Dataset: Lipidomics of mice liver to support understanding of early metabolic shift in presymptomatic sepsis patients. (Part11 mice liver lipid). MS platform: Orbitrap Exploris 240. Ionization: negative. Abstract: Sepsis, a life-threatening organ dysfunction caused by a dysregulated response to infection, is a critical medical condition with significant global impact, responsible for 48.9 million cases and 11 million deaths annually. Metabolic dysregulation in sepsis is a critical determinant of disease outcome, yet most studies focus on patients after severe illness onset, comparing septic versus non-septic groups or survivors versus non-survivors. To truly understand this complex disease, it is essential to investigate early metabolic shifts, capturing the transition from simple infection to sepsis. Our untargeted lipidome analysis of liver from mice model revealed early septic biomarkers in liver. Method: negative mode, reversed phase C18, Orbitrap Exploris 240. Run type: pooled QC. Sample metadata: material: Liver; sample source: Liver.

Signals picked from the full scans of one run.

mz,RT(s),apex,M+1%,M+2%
892.431,470,7.6e4,-,-
900.481,471,3.3e5,54,20
567.088,471,2.6e5,46,-
879.194,471,2.4e5,72,63
912.538,471,2.0e5,63,-
895.155,471,1.3e5,74,-
942.470,471,1.1e5,60,-
801.503,471,1.1e5,61,-
803.106,471,7.7e4,-,-
838.480,471,7.5e4,-,-
491.359,472,4.3e5,-,-
421.226,472,1.3e5,-,-
894.156,472,1.2e5,-,-
884.438,472,1.1e5,59,104
883.432,472,9.7e4,-,-
873.490,472,1.2e5,-,-
832.587,472,1.1e5,-,-
764.546,473,3.7e5,69,15
738.440,473,1.6e5,-,-
882.193,473,7.5e4,-,-
231.932,475,3.9e5,-,-
205.988,475,2.7e5,-,-
1041.555,475,2.3e5,-,-
1023.513,475,2.0e5,-,-
522.195,475,1.4e5,-,-
1095.498,475,1.2e5,-,-
239.903,475,1.1e5,-,-
1097.501,476,1.3e5,-,-
1025.505,476,9.2e4,-,-
981.524,476,7.7e4,-,-
837.479,476,3.0e5,-,-
984.514,476,2.2e5,-,-
855.578,476,9.7e4,-,-
849.558,476,8.7e4,-,-
1066.542,476,8.2e4,-,-
209.399,477,8.0e4,-,-
973.559,478,3.4e5,38,-
950.561,478,3.1e5,74,-
776.561,478,3.0e5,-,-
970.559,478,1.9e5,55,-
969.547,478,1.5e5,-,-
1050.499,478,1.4e5,-,-
983.523,478,1.3e5,-,-
920.541,479,4.4e5,75,-
956.514,479,2.2e5,71,-
1096.497,479,2.1e5,-,-
741.159,479,1.6e5,-,-
209.149,479,1.4e5,-,-
973.501,479,1.2e5,-,-
1035.529,479,4.0e5,-,-
988.528,479,1.9e5,73,-
223.021,479,1.2e5,-,-
811.531,479,1.0e5,-,-
225.025,480,4.6e5,-,-
894.539,480,3.6e5,48,35
995.199,480,2.5e5,72,-
998.555,480,2.5e5,-,-
1048.158,480,2.3e5,91,-
982.516,480,1.4e5,-,-
1024.503,480,1.3e5,-,-
968.544,481,3.8e5,-,-
1065.206,481,2.0e5,83,80
227.495,481,1.4e5,-,-
976.232,481,1.4e5,-,-
952.565,481,1.3e5,-,-
1052.500,481,9.2e4,-,-
962.527,481,9.2e4,-,-
1102.513,482,2.1e5,78,-
299.044,482,2.1e5,-,-
1036.531,482,1.7e5,-,-
777.559,482,1.5e5,-,-
1064.207,482,1.3e5,-,-
972.496,482,1.3e5,-,-
1018.547,482,1.2e5,-,-
1040.544,482,1.1e5,-,-
946.202,482,4.4e5,-,-
507.121,482,4.3e5,34,-
579.070,482,2.6e5,-,-
1071.180,482,2.1e5,82,79
463.114,482,2.0e5,-,-
907.576,482,1.8e5,-,-
993.202,482,1.5e5,-,-
985.522,482,8.7e4,-,-
298.047,483,2.9e5,-,-
980.229,483,2.6e5,61,-
316.075,483,2.5e5,-,-
203.074,483,2.4e5,-,-
580.071,483,1.7e5,54,-
1164.483,483,1.5e5,-,-
742.160,483,1.3e5,-,-
1032.091,483,3.7e5,53,48
1100.133,483,2.8e5,79,-
201.071,483,2.2e5,-,-
1030.093,483,2.2e5,87,-
1081.113,483,1.1e5,-,-
462.116,484,3.0e5,-,-
878.504,484,2.3e5,-,-
1092.101,484,1.5e5,-,-
509.119,484,1.3e5,-,-
969.492,484,9.5e4,-,-
